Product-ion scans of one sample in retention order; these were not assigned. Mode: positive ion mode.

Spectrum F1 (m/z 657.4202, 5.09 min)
81.0696	3
95.0841	3
109.1022	3
139.1104	2
141.0170	3
149.0958	34
150.0957	3
165.0901	100
166.0940	16
179.1050	2
189.1265	17
191.1054	3
203.1415	3
205.1214	4
275.2690	3
301.2155	6
302.2185	2
325.1277	3
341.1201	3
353.2470	3
409.3455	3
425.3439	6
427.3557	7
463.3225	2
481.3269	5
483.3174	3
495.2375	3
655.2792	9

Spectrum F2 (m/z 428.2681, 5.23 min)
107.0843	2
119.0841	3
133.1009	3
145.1003	5
147.1151	5
159.1163	4
161.1309	3
173.1318	2
199.1471	5
213.1625	7
227.1772	4
241.1938	2
245.1523	6
247.1683	3
254.2013	4
255.2085	3
259.1675	3
261.1832	3
273.1838	3
319.2436	3
337.2516	5
355.2628	100
356.2659	25
357.2683	3
373.2729	4
393.2105	7
411.2200	15
412.2247	4

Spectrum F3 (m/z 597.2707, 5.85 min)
227.1168	1
237.1033	2
238.1067	2
253.1316	1
271.1074	1
279.1093	3
285.1222	2
297.1225	46
298.1252	9
299.1370	5
300.1417	1
311.1388	48
312.1431	9
313.1539	5
314.1562	1
437.1921	1
451.2104	2
464.2112	1
465.2271	3
510.2270	1
523.2353	3
524.2361	1
537.2471	2
538.2609	1
569.2670	2
579.2543	2
580.2539	2
597.2715	100

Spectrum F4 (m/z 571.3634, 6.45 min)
175.0753	8
201.0894	3
216.0773	18
217.0838	100
218.0875	12
229.0912	2
245.0790	3
247.0958	43
248.0965	8
273.0754	2
291.0861	32
292.0833	6
293.0949	4
496.3542	56
497.3583	18
498.3568	4

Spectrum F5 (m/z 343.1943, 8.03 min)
183.0316	4
263.0963	5
325.1794	3
343.1937	100

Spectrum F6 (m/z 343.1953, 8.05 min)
165.0208	3
193.0519	3
211.0587	6
343.1940	100

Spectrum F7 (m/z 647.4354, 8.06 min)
343.1940	100
344.1977	26
345.2001	4
345.2352	4
347.1882	1
361.2051	21
362.2083	5
365.2635	1

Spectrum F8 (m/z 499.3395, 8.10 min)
319.2010	1
337.2042	2
481.3246	2
497.3173	4
499.3401	100

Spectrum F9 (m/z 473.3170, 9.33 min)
173.0307	4
249.0655	24
250.0717	5
305.1299	75
306.1320	14
361.1923	100
362.1964	29
363.1998	5
417.2557	26
418.2531	6
471.3620	4

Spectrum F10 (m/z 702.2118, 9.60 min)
73.0480	6
149.0420	12
167.0549	5
207.0312	14
223.0624	52
224.0618	10
225.0426	16
266.9999	15
281.0511	15
285.0086	28
297.0813	12
299.0620	54
300.0623	8
341.0176	14
342.0205	8
355.0708	100
356.0717	31
357.0685	21
358.0678	5
359.0290	46
360.0300	16
361.0255	10
371.0975	17
372.1009	10
429.0877	27
430.0878	10
431.0897	6
445.1194	8

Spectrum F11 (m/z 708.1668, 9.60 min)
224.0632	7
225.0610	6
287.0058	6
302.0587	7
355.0669	8
356.0749	11
357.0682	9
358.0691	6
359.0649	6
373.0978	9
708.1709	100

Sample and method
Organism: Mus musculus
MS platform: impact
Preparation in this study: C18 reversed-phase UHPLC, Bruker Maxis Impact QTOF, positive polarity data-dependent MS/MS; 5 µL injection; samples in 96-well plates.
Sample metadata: method: C18 RP-UHPLC, Bruker Maxis Impact, positive mode LC-MS/MS
